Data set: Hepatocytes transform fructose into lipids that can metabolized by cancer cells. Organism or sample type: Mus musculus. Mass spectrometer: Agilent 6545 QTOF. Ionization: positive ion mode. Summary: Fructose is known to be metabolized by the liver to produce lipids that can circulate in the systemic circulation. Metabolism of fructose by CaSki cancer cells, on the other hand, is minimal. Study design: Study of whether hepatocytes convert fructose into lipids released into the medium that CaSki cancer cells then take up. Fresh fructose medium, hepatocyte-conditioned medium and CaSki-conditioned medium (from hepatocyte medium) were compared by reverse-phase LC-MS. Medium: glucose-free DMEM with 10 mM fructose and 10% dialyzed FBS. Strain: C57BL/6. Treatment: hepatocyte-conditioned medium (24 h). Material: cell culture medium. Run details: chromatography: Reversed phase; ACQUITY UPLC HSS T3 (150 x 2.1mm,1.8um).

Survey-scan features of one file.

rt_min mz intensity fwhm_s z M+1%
15.20 908.6 2.6e2 2 - -
15.22 638.8 3.4e2 15 - -
15.22 660.8 3.4e2 7 - -
15.24 484.4 4.2e2 29 - -
15.24 892.5 3.5e2 20 - -
15.24 704.5 3.4e2 11 - -
15.31 284.3 3.1e2 9 - -
15.33 447.3 3.9e2 5 - -
15.37 304.3 3.3e2 7 - -
15.42 616.8 3.1e2 3 - -
15.43 422.4 3.7e2 5 - -
15.43 163.0 2.7e2 6 - -
15.46 716.4 3.8e2 25 - -
15.51 502.4 5.3e2 7 - -
15.52 542.4 4.2e2 4 - -
15.52 551.5 3.3e2 6 - -
15.54 224.9 3.8e2 9 - -
15.55 284.3 3.1e2 10 - -
15.57 638.8 3.5e2 11 - -
15.61 660.5 3.9e2 30 - -
15.65 304.3 2.6e2 10 - -
15.75 660.5 3.7e2 28 - -
15.77 224.9 4.6e2 12 - -
15.82 806.6 2.5e2 5 - -
15.82 304.3 3.5e2 6 - -
15.85 284.3 3.1e2 15 - -
15.89 566.5 5.4e2 5 - -
15.89 704.5 3.5e2 22 - -
15.92 716.4 2.5e2 4 - -
15.99 284.3 3.4e2 8 - -
16.00 528.4 4.3e2 32 - -
16.01 852.7 3.7e2 7 - -
16.02 678.5 3.2e2 2 - -
16.03 716.4 3.2e2 8 - -
16.04 936.6 2.8e2 6 - -
16.07 892.5 3.4e2 22 - -
16.10 288.9 3.6e2 2 - -
16.11 616.5 5.0e2 109 - -
16.11 396.9 2.8e2 4 - -
16.17 892.5 3.5e2 4 - -
16.20 782.6 2.8e2 4 - -
16.26 716.4 3.7e2 9 - -
16.26 224.9 4.0e2 8 - -
16.27 808.7 5.0e2 11 - -
16.28 332.3 4.4e2 10 - -
16.31 288.9 3.6e2 9 - -
16.35 704.5 3.6e2 11 - -
16.36 484.4 4.0e2 5 - -
16.36 284.3 3.6e2 7 - -
16.40 716.4 3.6e2 10 - -
16.45 892.5 3.9e2 21 - -
16.47 284.3 3.0e2 5 - -
16.49 224.9 3.7e2 6 - -
16.49 936.6 3.3e2 2 - -
16.50 332.3 3.7e2 7 - -
16.55 764.6 4.3e2 9 - -
16.57 672.4 3.8e2 13 - -
16.57 440.4 3.1e2 3 - -
16.60 304.3 4.3e2 15 - -
16.61 484.4 4.3e2 15 - -
16.61 704.5 3.4e2 16 - -
16.63 936.6 2.4e2 6 - -
16.64 848.5 4.5e2 348 - -
16.68 501.4 3.3e2 6 - -
16.69 760.5 4.5e2 66 - -
16.69 224.9 3.6e2 5 - -
16.72 668.6 4.0e2 5 - -
16.72 288.9 3.7e2 16 - -
16.77 358.3 5.1e2 6 - -
16.80 936.6 2.7e2 5 - -
16.87 704.5 4.3e2 6 - -
16.89 748.5 2.7e2 4 - -
16.93 224.9 3.4e2 5 - -
16.96 288.9 3.5e2 12 - -
17.03 760.5 4.2e2 24 - -
17.05 924.3 3.8e2 2 1 93
17.05 1217.8 3.8e2 4 - -
17.07 198.2 4.8e2 6 - -
17.07 751.5 4.2e2 10 - -
17.07 184.2 3.5e2 6 - -
17.08 391.3 4.6e2 6 - -
17.08 686.6 4.2e2 5 - -
17.08 597.5 3.8e2 4 - -
17.08 509.5 3.1e2 4 - -
17.08 528.4 4.3e2 71 - -
17.08 1199.8 4.3e2 5 - -
17.08 746.6 3.2e2 4 - -
17.09 590.5 4.0e2 6 - -
17.10 566.6 5.1e2 5 - -
17.10 156.1 4.2e2 4 - -
17.10 170.2 4.1e2 5 - -
17.10 672.4 3.1e2 4 - -
17.10 427.4 3.1e2 5 - -
17.10 247.2 3.1e2 6 - -
17.10 792.6 2.9e2 6 - -
17.11 704.5 4.3e2 34 - -
17.13 772.6 5.4e2 10 - -
17.13 778.6 3.9e2 6 - -
17.14 285.3 5.1e2 7 - -
17.16 716.4 4.1e2 42 - -
17.17 440.4 3.2e2 9 - -
17.18 892.5 3.9e2 33 - -
17.18 515.4 2.8e2 2 - -
17.21 501.4 4.1e2 4 - -
17.23 547.4 3.6e2 5 - -
17.23 288.9 3.6e2 8 - -
17.26 634.5 4.7e2 7 - -
17.27 694.5 5.0e2 8 - -
17.27 708.5 3.3e2 4 - -
17.28 346.3 3.6e2 5 - -
17.29 569.4 3.1e2 5 - -
17.30 651.6 3.5e2 5 - -
17.32 552.4 5.5e2 4 - -
17.32 164.9 3.9e2 4 - -
17.32 650.6 4.5e2 3 - -
17.32 631.5 3.2e2 3 - -
17.33 660.5 4.9e2 119 - -
17.35 760.5 4.7e2 94 - -
17.37 687.6 3.7e2 7 - -
17.38 673.5 5.3e2 6 - -
17.38 484.4 4.5e2 41 - -
17.38 528.4 4.5e2 12 - -
17.38 892.5 3.6e2 13 - -
17.41 284.3 3.3e2 5 - -
17.42 716.4 3.8e2 12 - -
17.45 836.7 3.0e2 4 - -
17.47 572.4 5.2e2 117 - -
17.51 286.9 4.7e2 22 - -
17.51 810.6 3.7e2 5 - -
17.51 284.3 3.3e2 4 - -
17.52 748.5 3.2e2 3 - -
17.56 217.0 2.9e2 4 - -
17.57 810.6 2.8e2 3 - -
17.57 492.4 4.4e2 5 - -
17.57 284.3 3.5e2 7 - -
17.64 528.4 3.8e2 10 - -
17.66 748.5 2.9e2 8 - -
17.66 216.9 2.9e2 5 - -
17.67 678.5 2.7e2 2 - -
17.76 164.9 3.3e2 3 - -
17.76 304.3 3.0e2 8 - -
17.78 202.9 3.4e2 13 - -
17.79 286.9 3.7e2 7 - -
17.80 936.6 2.7e2 2 - -
17.81 708.3 2.6e2 4 - -
17.84 748.5 4.0e2 12 - -
17.86 440.4 2.7e2 5 - -
17.88 484.4 4.0e2 34 - -
17.89 672.4 3.4e2 12 - -
17.91 216.9 2.9e2 5 - -
17.95 202.9 3.5e2 5 - -
17.99 716.4 3.6e2 24 - -
17.99 786.6 3.3e2 3 - -
18.00 304.3 3.3e2 3 - -
18.05 651.6 5.2e2 5 - -
18.08 601.4 3.3e2 4 - -
18.10 484.4 3.4e2 3 - -
18.11 704.5 3.5e2 6 - -
18.11 164.9 2.8e2 7 - -
18.12 892.5 4.8e2 51 - -
18.13 761.6 4.0e2 4 - -
18.17 748.5 3.0e2 8 - -
18.20 484.4 3.1e2 5 - -
18.21 159.0 5.0e2 48 - -
18.21 284.3 2.8e2 4 - -
18.23 660.5 4.3e2 49 - -
18.25 199.0 4.1e2 10 - -
18.25 304.3 3.3e2 18 - -
18.29 164.9 3.1e2 8 - -
18.30 216.9 4.0e2 19 - -
18.32 288.9 5.2e2 80 - -
18.32 484.4 4.2e2 33 - -
18.32 936.6 2.7e2 5 - -
18.35 528.4 3.6e2 27 - -
18.38 892.5 3.1e2 5 - -
18.43 716.4 3.4e2 13 - -
18.49 284.3 3.3e2 18 - -
18.52 778.7 3.8e2 8 - -
18.54 892.5 2.8e2 4 - -
18.58 788.6 3.4e2 4 - -
18.59 704.5 3.3e2 9 - -
18.62 716.4 3.6e2 9 - -
18.63 848.5 4.2e2 95 - -
18.63 936.6 3.3e2 4 - -
18.64 374.4 3.4e2 5 - -
18.68 216.9 3.9e2 6 - -
18.72 164.9 2.8e2 8 - -
18.73 892.5 3.1e2 2 - -
18.74 704.5 3.8e2 11 - -
18.75 580.4 4.9e2 4 - -
18.81 754.5 4.9e2 6 - -
18.84 743.4 4.6e2 4 - -
18.87 607.4 4.3e2 4 - -
18.88 770.4 4.9e2 5 - -
18.96 159.0 4.3e2 8 - -
18.96 610.2 3.2e2 3 - -
18.98 748.5 3.3e2 5 - -
19.03 484.4 4.2e2 24 - -
19.05 615.5 3.4e2 3 - -
19.07 748.5 3.5e2 7 - -
19.13 767.6 2.8e2 4 - -
19.16 936.6 3.2e2 8 - -
19.17 672.4 2.6e2 4 - -
19.22 766.6 4.3e2 4 - -
19.23 778.6 2.8e2 11 - -
19.27 716.4 3.5e2 52 - -
19.28 564.4 3.2e2 4 - -
19.29 674.6 4.4e2 5 - -
19.29 779.8 4.0e2 4 - -
19.30 766.6 4.9e2 3 - -
19.31 741.6 3.5e2 5 - -
19.31 748.5 2.9e2 3 - -
19.33 304.3 4.1e2 10 - -
19.35 177.0 4.0e2 10 - -
19.35 936.6 3.5e2 2 - -
19.37 680.5 2.8e2 5 - -
19.39 722.5 2.7e2 4 - -
19.41 748.5 3.1e2 8 - -
19.43 700.4 2.3e2 3 - -
19.44 714.6 3.0e2 3 - -
19.46 892.5 3.6e2 47 - -
19.46 766.6 3.5e2 6 - -
19.47 567.6 2.9e2 4 - -
19.49 654.7 4.5e2 7 - -
19.49 680.5 3.1e2 8 - -
19.51 704.5 3.7e2 41 - -
19.52 589.6 4.0e2 6 - -
19.56 304.3 3.5e2 11 - -
19.56 748.5 3.0e2 3 - -
19.59 216.9 4.3e2 36 - -
19.72 666.7 3.0e2 3 - -
19.73 892.5 3.2e2 8 - -
19.73 565.6 3.1e2 6 - -
19.73 664.5 3.0e2 3 - -
19.75 704.5 4.0e2 9 - -
19.80 587.6 4.1e2 9 - -
19.84 617.5 3.3e2 4 - -
19.86 596.5 3.7e2 3 - -
19.87 304.3 3.4e2 3 - -
19.89 686.2 4.4e2 4 - -
19.89 264.9 3.8e2 18 - -
19.90 528.4 3.8e2 66 - -
19.92 177.0 3.7e2 4 - -
19.93 620.6 4.6e2 4 - -
19.95 664.5 2.7e2 7 - -
19.95 576.5 4.8e2 9 - -
19.95 565.6 2.8e2 4 - -
19.96 849.5 3.0e2 4 - -
19.97 744.5 2.7e2 5 - -
19.99 220.2 3.9e2 4 - -
19.99 590.5 3.3e2 5 - -
19.99 704.5 4.8e2 32 - -
20.00 150.1 4.5e2 5 - -
20.00 766.6 3.5e2 3 - -
20.00 604.6 3.4e2 4 - -
20.02 484.4 4.2e2 81 - -
20.03 440.4 3.6e2 9 - -
20.03 403.4 3.4e2 3 - -
20.09 589.5 3.2e2 3 - -
20.10 369.4 3.8e2 4 - -
20.11 563.4 3.3e2 4 - -
20.18 716.4 3.8e2 39 - -
20.19 664.5 2.5e2 5 - -
20.19 159.0 3.4e2 14 - -
20.23 892.5 3.8e2 30 - -
20.24 264.9 3.7e2 3 - -
20.31 304.3 3.1e2 7 - -
20.34 288.9 5.3e2 168 - -
20.43 304.3 3.4e2 11 - -
20.47 892.5 3.8e2 5 - -
20.48 594.6 3.8e2 6 - -
20.50 216.9 5.3e2 114 - -
20.50 936.6 3.1e2 9 - -
20.53 792.6 2.6e2 4 - -
20.54 752.6 3.2e2 6 - -
20.59 242.9 4.1e2 10 - -
20.59 687.5 3.1e2 2 - -
20.60 666.6 3.5e2 3 - -
20.60 284.3 3.1e2 12 - -
20.63 744.5 2.9e2 3 - -
20.64 716.4 3.2e2 9 - -
20.65 892.5 4.3e2 2 - -
20.65 748.5 3.5e2 13 - -
20.67 159.0 3.8e2 13 - -
20.67 704.5 4.3e2 52 - -
20.70 663.5 3.7e2 4 - -
20.71 802.6 4.5e2 5 - -
20.81 672.4 2.4e2 3 - -
20.82 670.6 3.6e2 4 - -
20.84 760.5 3.9e2 6 - -
20.87 663.5 3.1e2 8 - -
20.87 440.4 2.9e2 5 - -
20.87 644.6 3.7e2 5 - -
20.90 220.9 4.7e2 25 - -
20.90 703.6 4.5e2 11 - -
20.91 788.5 2.8e2 4 - -
20.92 716.4 3.6e2 17 - -
20.92 704.6 2.8e2 5 - -
20.93 748.5 3.3e2 21 - -
21.00 576.5 4.9e2 4 - -
21.00 597.5 4.5e2 4 - -
21.01 624.6 3.7e2 8 - -
21.06 722.5 5.1e2 18 - -
21.11 728.5 4.8e2 13 - -
21.11 706.5 4.1e2 14 - -
21.14 304.3 3.5e2 31 - -
21.15 663.5 3.7e2 13 - -
21.18 748.5 3.8e2 3 - -
21.21 716.4 3.7e2 14 - -
21.21 440.4 2.8e2 9 - -
21.23 820.6 3.7e2 9 - -
21.25 484.4 4.9e2 41 - -
21.25 766.5 3.3e2 7 - -
21.28 704.5 5.2e2 82 - -
21.28 284.3 3.1e2 5 - -
21.30 820.6 4.7e2 9 - -
21.32 768.7 5.1e2 6 - -
21.33 701.5 4.7e2 5 - -
21.34 766.7 5.2e2 6 - -
21.34 243.9 2.6e2 3 - -
21.35 821.6 3.7e2 7 - -
21.35 369.4 4.0e2 10 - -
21.35 769.7 2.9e2 5 - -
21.38 752.6 2.7e2 3 - -
21.39 716.4 3.4e2 13 - -
21.40 663.5 3.6e2 2 - -
21.47 936.6 3.0e2 13 - -
21.51 862.3 5.0e2 5 - -
21.52 284.3 3.0e2 7 - -
21.58 792.6 2.8e2 7 - -
21.59 304.3 3.3e2 4 - -
21.59 159.0 2.7e2 3 - -
21.60 748.5 3.7e2 19 - -
21.64 672.5 3.1e2 15 - -
21.66 220.9 4.3e2 13 - -
21.71 288.9 4.8e2 37 - -
21.72 284.3 3.3e2 4 - -
21.73 220.9 3.2e2 2 - -
21.76 716.4 3.1e2 15 - -
21.84 892.5 4.2e2 57 - -
21.85 216.9 3.8e2 30 - -
21.85 284.3 3.3e2 3 - -
21.88 304.3 4.0e2 17 - -
21.92 783.6 5.3e2 7 - -
21.95 936.6 3.5e2 12 - -
21.98 748.5 3.9e2 92 - -
21.98 383.3 3.9e2 7 - -
21.99 700.4 2.4e2 6 - -
22.03 788.5 2.5e2 3 - -
22.04 440.4 2.8e2 4 - -
22.07 369.4 3.2e2 9 - -
22.12 936.6 3.2e2 9 - -
22.13 304.3 2.7e2 2 - -
22.18 659.5 5.3e2 6 - -
22.19 738.7 4.4e2 5 - -
22.22 284.3 3.1e2 7 - -
22.23 220.9 3.7e2 6 - -
22.26 304.3 3.7e2 8 - -
22.28 440.4 3.5e2 5 - -
22.28 369.4 4.0e2 8 - -
22.31 773.6 4.4e2 6 - -
22.32 716.4 4.8e2 27 - -
22.38 284.3 3.2e2 2 - -
22.39 216.9 4.2e2 28 - -
22.41 936.6 2.8e2 10 - -
22.47 792.6 3.1e2 19 - -
22.47 663.5 2.4e2 4 - -
22.48 295.2 3.6e2 6 - -
22.51 440.4 3.6e2 24 - -
22.52 980.3 5.5e2 5 - -
22.59 369.4 4.9e2 12 - -
22.61 700.4 2.5e2 7 - -
22.71 384.3 4.7e2 5 - -
22.78 716.4 4.0e2 34 - -
22.78 284.3 2.9e2 5 - -
22.79 297.2 4.1e2 4 - -
22.79 693.6 3.1e2 4 - -
22.83 369.4 4.0e2 5 - -
22.86 1056.3 4.3e2 5 - -
22.87 1054.3 4.4e2 4 1 96
22.88 1057.3 2.9e2 2 - -
22.91 693.6 3.1e2 4 - -
22.91 792.6 3.1e2 8 - -
22.91 440.4 3.3e2 14 - -
22.92 908.6 3.0e2 7 - -
22.92 936.6 2.8e2 9 - -
22.93 284.3 3.8e2 18 - -
22.95 227.0 4.5e2 11 - -
22.99 515.4 3.2e2 6 - -
23.00 367.3 3.5e2 3 - -
23.02 722.5 2.8e2 7 - -
23.02 526.4 2.7e2 4 - -
23.04 678.5 3.6e2 5 - -
23.04 672.4 2.9e2 6 - -
23.06 663.5 2.9e2 5 - -
23.09 936.6 4.2e2 10 - -
23.10 716.4 3.4e2 5 - -
23.10 792.6 3.6e2 7 - -
23.11 918.7 2.8e2 5 - -
23.11 304.3 2.6e2 4 - -
